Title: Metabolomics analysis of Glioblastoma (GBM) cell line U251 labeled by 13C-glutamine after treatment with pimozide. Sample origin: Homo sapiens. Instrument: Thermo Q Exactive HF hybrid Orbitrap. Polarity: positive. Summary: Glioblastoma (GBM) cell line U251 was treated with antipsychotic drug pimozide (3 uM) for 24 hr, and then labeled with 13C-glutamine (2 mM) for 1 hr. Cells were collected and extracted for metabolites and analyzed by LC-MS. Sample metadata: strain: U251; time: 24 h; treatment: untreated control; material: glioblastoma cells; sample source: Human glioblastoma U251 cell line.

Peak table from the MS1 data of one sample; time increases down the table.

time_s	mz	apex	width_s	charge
1180	344.104	2.4e5	2	1
1180	372.135	1.9e5	2	1
1182	496.340	1.2e6	2	1
1182	326.377	2.2e5	4	1
1182	518.322	1.9e5	2	1
1185	98.984	2.3e5	2	-
1186	289.153	1.9e5	2	1
1186	258.279	1.6e5	14	-
1186	522.355	3.0e5	2	1
1187	319.223	5.4e5	3	1
1187	314.268	5.1e5	4	1
1187	342.299	2.1e5	3	1
1188	214.216	3.1e5	3	1
1189	342.169	2.0e5	2	-
1189	370.200	2.0e5	2	1
1189	347.124	5.3e5	2	-
1189	207.116	3.9e5	2	1
1189	179.085	2.2e5	2	1
1190	255.243	1.8e5	2	-
1193	235.169	4.5e5	2	1
1194	109.101	3.1e5	6	1
1194	303.252	2.3e5	3	1
1194	365.135	3.6e5	2	1
1195	249.184	3.5e5	2	1
1195	522.355	5.3e5	3	1
1197	322.237	4.0e5	2	1
1197	221.117	4.0e5	2	1
1197	315.135	1.7e5	2	1
1199	482.359	1.6e5	3	1
1199	255.231	3.6e5	3	1
1199	360.361	2.5e5	6	1
1199	284.330	1.9e5	17	1
1199	277.213	1.8e5	3	1
1199	377.265	1.6e5	6	1
1199	200.200	6.4e5	2	1
1202	101.071	2.8e5	161	-
1202	74.096	4.0e5	479	-
1202	162.907	1.7e5	108	-
1204	221.153	9.8e5	3	1
1204	247.226	1.9e5	2	1
1204	343.153	7.5e5	5	1
1204	163.075	7.3e5	5	1
1204	360.179	6.1e5	5	1
1204	308.279	5.9e5	4	1
1204	269.208	3.1e5	3	1
1204	291.252	2.3e5	3	1
1205	352.305	1.6e5	4	1
1205	399.249	6.5e5	2	1
1205	322.294	6.0e5	3	1
1205	267.231	3.5e5	3	1
1205	305.268	2.7e5	3	1
1207	351.098	1.1e6	2	1
1207	356.278	1.0e6	2	1
1207	91.054	6.9e5	2	1
1207	358.200	5.6e5	2	1
1207	205.085	5.0e5	2	1
1207	400.304	3.4e5	2	1
1207	444.331	2.8e5	2	1
1207	361.234	2.3e5	2	1
1207	344.184	1.6e5	2	1
1208	214.216	9.9e5	2	1
1209	261.242	2.0e5	3	-
1209	283.224	1.9e5	5	1
1211	294.938	2.7e5	80	-
1212	158.964	4.1e5	98	-
1214	383.203	2.0e5	2	1
1214	411.093	1.6e5	2	1
1214	389.111	1.5e5	2	1
1214	322.237	1.6e5	2	1
1216	291.229	1.1e6	4	1
1216	287.277	1.6e5	4	-
1217	286.273	8.4e5	4	-
1217	205.085	7.8e5	2	1
1217	362.925	3.6e5	80	-
1217	430.913	2.7e5	77	-
1217	240.967	2.4e5	83	-
1221	235.169	2.3e5	3	1
1223	310.183	1.6e5	2	1
1224	242.284	2.5e5	23	1
1226	270.242	6.5e5	3	1
1226	252.232	3.1e5	3	-
1227	351.213	3.0e5	2	1
1227	346.257	1.6e5	2	-
1227	355.245	2.6e5	2	1
1227	350.289	2.3e5	2	1
1227	312.362	2.3e5	16	-
1227	311.219	2.2e5	2	1
1231	369.124	5.1e5	3	1
1231	386.151	2.4e5	3	1
1234	283.224	1.6e5	4	1
1234	322.294	2.0e5	5	1
1235	113.096	1.7e5	3	-
1237	328.263	7.5e5	2	1
1237	283.262	1.9e5	6	1
1237	228.232	8.9e5	4	1
1237	370.294	6.6e5	4	1
1237	414.320	1.9e5	3	1
1240	524.371	4.6e5	4	1
1241	425.214	4.0e5	3	1
1241	403.231	2.1e5	2	-
1242	339.288	1.7e5	4	-
1254	628.192	1.9e5	12	-
1255	292.284	1.8e5	6	1
1257	251.046	1.0e6	3	1
1257	363.171	4.3e5	3	1
1257	380.198	1.6e5	3	1
1257	385.153	2.2e5	2	1
1258	480.156	4.9e5	2	1
1258	463.130	4.9e5	2	1
1258	485.112	3.4e5	2	1
1258	311.255	2.0e5	10	1
1258	306.299	1.5e5	9	-
1261	124.087	5.3e5	4	-
1261	468.388	1.6e5	3	1
1261	292.284	9.2e5	2	1
1261	275.257	9.1e5	2	1
1262	341.265	6.4e5	2	1
1262	424.362	3.6e5	2	1
1262	363.309	2.1e5	2	1
1262	92.037	2.1e5	3	-
1265	242.247	5.5e5	4	1
1268	654.330	2.4e5	2	1
1270	333.299	3.1e5	6	1
1271	311.294	3.2e5	4	1
1271	333.276	1.8e5	4	1
1271	328.320	1.5e5	5	1
1277	107.070	1.6e5	6	-
1278	311.255	5.7e5	6	1
1278	289.273	4.1e5	5	1
1278	350.325	3.8e5	8	-
1278	306.299	2.9e5	7	1
1286	391.283	2.8e5	9	1
1288	425.286	2.5e5	3	1
1288	420.331	6.9e5	3	1
1292	763.601	7.2e5	5	1
1292	432.279	3.1e5	139	1
1292	476.306	2.2e5	152	1
1293	344.226	4.0e5	139	-
1293	74.096	3.4e5	5	-
1293	409.270	2.7e5	5	1
1293	300.201	2.6e5	163	-
1293	416.373	1.6e5	10	1
1293	259.190	1.5e5	5	1
1294	550.629	2.4e5	53	-
1295	270.279	3.9e5	3	1
1295	88.112	2.3e5	28	-
1301	554.174	7.3e5	4	1
1301	371.100	1.7e5	3	1
1303	537.535	1.9e5	31	1
1303	461.328	1.7e5	5	1
1304	226.180	4.0e5	3	1
1304	228.195	2.2e5	4	1
1304	408.307	2.2e5	3	1
1312	228.195	3.6e5	3	1
1312	226.180	2.7e5	4	1
1312	88.112	2.5e5	18	-
1312	244.190	2.2e5	4	1
1312	408.307	1.8e5	3	1
1316	536.165	7.1e5	18	-
1316	284.294	2.4e5	4	1
1316	329.156	1.9e5	27	1
1316	332.294	1.6e5	3	-
1317	419.315	1.6e5	25	1
1317	538.164	2.4e5	18	-
1317	345.151	1.8e5	22	-
1319	537.166	3.5e5	18	-
1322	384.346	1.9e5	5	-
1322	406.328	1.7e5	5	1
1324	338.341	2.9e5	5	1
1325	610.181	2.3e5	23	1
1327	243.941	8.2e5	1	-
1327	326.875	5.9e5	1	-
1327	88.112	4.4e5	13	-
1327	311.929	3.0e5	0	-
1327	379.916	2.9e5	1	-
1327	316.847	2.8e5	0	-
1327	286.906	2.8e5	1	-
1327	298.925	2.6e5	1	-
1327	215.125	2.1e5	1	-
1327	208.133	1.9e5	1	-
1327	349.182	1.8e5	1	-
1327	132.102	1.7e5	1	-
1327	216.099	1.7e5	1	-
1327	142.122	1.5e5	1	-
1327	147.977	1.5e5	1	-
1327	498.901	1.2e6	1	-
1327	138.091	1.2e6	1	-
1327	308.954	1.1e6	1	-
1327	213.146	1.1e6	1	1
1327	444.928	1.1e6	1	-
1327	261.130	1.1e6	1	-
1327	320.188	1.1e6	1	1
1327	202.180	1.0e6	1	-
1327	104.107	9.5e5	1	-
1327	230.938	8.7e5	1	-
1327	284.909	8.3e5	1	-
1327	222.112	8.3e5	1	-
1327	265.111	7.9e5	1	-
1327	113.071	7.8e5	1	-
1327	488.872	7.0e5	1	-
1327	249.914	7.0e5	1	-
1327	154.122	6.9e5	1	-
1327	147.053	6.0e5	1	-
1327	139.050	5.7e5	1	-
1327	252.876	5.6e5	1	-
1327	120.102	5.5e5	1	-
1327	317.901	5.4e5	1	-
1327	320.863	5.3e5	1	-
1327	354.894	5.2e5	1	-
1327	512.916	5.2e5	1	-
1327	121.039	5.0e5	1	-
1327	566.888	5.0e5	1	-
1327	110.096	4.8e5	1	-
1327	277.909	4.7e5	1	-
1327	123.091	4.5e5	1	-
1327	138.127	4.5e5	1	-
1327	187.144	4.4e5	1	-
1327	174.149	4.2e5	1	-
1327	88.050	4.1e5	1	-
1327	60.081	3.9e5	1	-
1327	83.060	3.7e5	1	-
1327	184.169	3.3e5	1	-
1327	87.055	3.2e5	1	-
1327	86.096	3.2e5	0	-
1327	88.076	3.1e5	1	-
1327	305.156	3.0e5	1	-
1327	192.138	2.9e5	1	-
1327	114.066	2.9e5	1	-
1327	165.113	2.8e5	1	-
1327	413.884	2.6e5	1	-
1327	250.093	2.5e5	1	-
1327	291.925	2.5e5	1	-
1327	97.076	2.4e5	1	-
1327	152.107	2.3e5	0	-
1327	458.944	2.1e5	1	-
1327	137.059	2.1e5	1	-
1327	128.107	2.1e5	1	-
1327	152.070	2.0e5	1	-
1327	109.076	2.0e5	0	-
1327	170.117	1.9e5	1	-
1327	168.138	1.8e5	1	-
1327	127.123	1.8e5	1	-
1327	446.856	1.8e5	1	-
1327	127.086	1.7e5	1	-
1327	388.896	1.1e6	1	1
1327	456.884	7.7e5	1	-
1327	160.598	6.6e5	1	2
1327	131.961	5.5e5	1	-
1327	310.881	3.9e5	1	-
1327	331.917	3.9e5	1	-
1327	132.076	3.6e5	1	-
1327	296.865	3.5e5	1	-
1327	376.877	3.4e5	1	-
1327	242.925	3.1e5	1	-
1327	470.899	2.9e5	1	-
1327	133.960	2.8e5	1	-
1327	161.596	2.6e5	1	-
1327	298.861	2.4e5	1	-
1327	157.170	2.3e5	1	-
1327	312.877	2.1e5	1	-
1327	142.159	1.8e5	1	-
1327	254.918	1.2e6	1	-
1327	100.112	1.0e6	1	-
1327	374.880	8.9e5	1	-
1327	308.889	8.8e5	1	-
1327	334.926	8.2e5	1	-
1327	268.933	7.1e5	1	-
1327	240.902	6.3e5	1	-
1327	442.868	5.6e5	1	-
1327	72.081	5.4e5	1	-
1327	402.912	4.6e5	1	-
1327	145.979	3.4e5	1	-
1327	458.880	2.2e5	1	-
1327	280.954	2.2e5	1	-
1327	256.916	2.0e5	1	-
1327	211.946	7.5e5	1	-
1327	225.962	7.0e5	1	-
1327	182.961	5.1e5	2	-
1327	375.887	4.7e5	1	-
1327	400.852	4.6e5	1	-
1327	89.107	4.2e5	1	-
1327	402.848	3.9e5	1	-
1327	414.868	3.9e5	1	-
1327	106.520	3.9e5	1	-
1327	213.942	3.0e5	1	-
1327	146.165	2.8e5	1	-
1327	416.863	2.8e5	1	-
1327	151.096	2.7e5	2	-
1327	190.978	2.1e5	2	-
1327	118.960	2.0e5	1	-
1327	145.954	1.2e6	1	-
1327	84.081	1.2e6	4	1
1327	142.991	1.1e6	1	-
1327	307.900	1.0e6	1	-
1327	143.981	1.0e6	1	-
1327	174.956	1.0e6	1	-
1327	209.013	1.0e6	1	-
1327	156.990	1.0e6	1	-
1327	346.931	9.9e5	1	-
1327	140.975	9.9e5	1	-
1327	188.978	9.8e5	1	-
1327	121.023	9.6e5	1	-
1327	323.914	9.4e5	1	-
1327	125.972	8.8e5	1	-
1327	319.920	8.4e5	1	-
1327	348.926	7.4e5	1	-
1327	291.889	7.2e5	1	-
1327	309.898	7.2e5	1	-
1327	181.988	7.2e5	1	-
1327	183.993	6.4e5	1	-
1327	111.519	5.9e5	1	-
1327	332.915	5.9e5	1	-
1327	176.953	5.8e5	1	-
1327	360.946	5.6e5	1	-
1327	114.016	5.5e5	1	-
1327	133.930	5.3e5	3	-
1327	185.997	5.3e5	1	-
1327	387.908	5.2e5	1	-
1327	196.004	5.2e5	2	-
1327	373.892	5.1e5	1	-
1327	79.997	5.1e5	1	-
1327	293.884	5.1e5	1	-
1327	337.930	4.8e5	1	-
1327	128.963	4.7e5	1	-
1327	125.986	4.2e5	2	-
1327	92.037	3.7e5	1	-
1327	117.522	3.5e5	1	-
1327	346.880	3.5e5	1	-
1327	348.876	3.3e5	1	-
1327	350.875	3.3e5	1	-
1327	82.537	3.3e5	1	-
1327	127.967	3.2e5	1	-
1327	120.965	2.9e5	1	-
1327	169.984	2.8e5	1	-
1327	120.527	2.8e5	1	-
1327	126.960	2.7e5	1	-
1327	332.865	2.7e5	1	-
1327	364.891	2.7e5	1	-
1327	315.928	2.5e5	1	-
1327	153.993	2.5e5	1	-
1327	334.861	2.4e5	1	-
1327	352.871	2.4e5	1	-
1327	92.503	2.3e5	1	-
1327	350.922	2.2e5	1	-
1327	160.984	2.1e5	1	-
1327	333.936	2.1e5	0	-
1327	354.931	2.0e5	1	-
1327	96.972	1.9e5	1	-
1327	98.515	1.7e5	1	-
1327	133.974	1.2e6	1	-
1327	78.999	1.1e6	1	-
1327	109.019	1.0e6	1	-
1327	89.002	1.0e6	1	-
1327	140.961	9.9e5	2	-
1327	112.967	9.1e5	1	-
1327	119.957	8.8e5	1	-
1327	124.964	7.6e5	1	-
1327	114.956	6.1e5	1	-
1327	98.007	5.9e5	1	-
1327	325.910	5.7e5	1	-
1327	99.969	5.2e5	1	-
1327	97.953	4.5e5	1	-
1327	163.965	4.4e5	1	-
1327	311.895	4.1e5	1	-
1327	110.016	4.1e5	1	-
1327	200.973	3.8e5	6	-
1327	179.978	3.7e5	1	-
1327	339.926	3.7e5	1	-
1327	102.954	3.6e5	1	-
1327	107.517	2.4e5	1	-
1327	146.019	2.4e5	2	-
1327	295.880	2.2e5	1	-
1328	154.977	9.8e5	1	-
1328	79.018	3.6e5	1	-
1328	86.505	2.8e5	1	-
1328	69.994	2.6e5	1	-
1328	84.945	2.0e5	1	-
1328	317.921	1.9e5	1	-
1328	74.937	1.7e5	1	-
1328	115.525	1.6e5	1	-
1328	175.001	1.8e5	1	-
1328	264.878	1.6e5	1	-
1328	89.071	2.0e5	1	-
1328	126.972	1.7e5	44	-
1329	195.993	4.7e5	7	-
1329	154.967	3.9e5	6	-
1329	348.069	1.8e5	17	-
1332	172.956	4.5e5	5	-
1333	131.930	2.8e5	7	-
1344	371.314	2.0e5	1	-
1344	393.291	1.5e5	1	-
1344	84.081	2.3e5	2	-
1346	69.045	2.6e5	2	-
1347	103.955	4.5e5	38	-
1347	105.954	2.0e5	35	-
1348	69.045	2.5e5	3	-
1349	121.966	3.3e5	44	-
1349	84.081	2.6e5	28	-
1349	89.507	1.6e5	12	-
1350	146.980	1.3e6	40	-
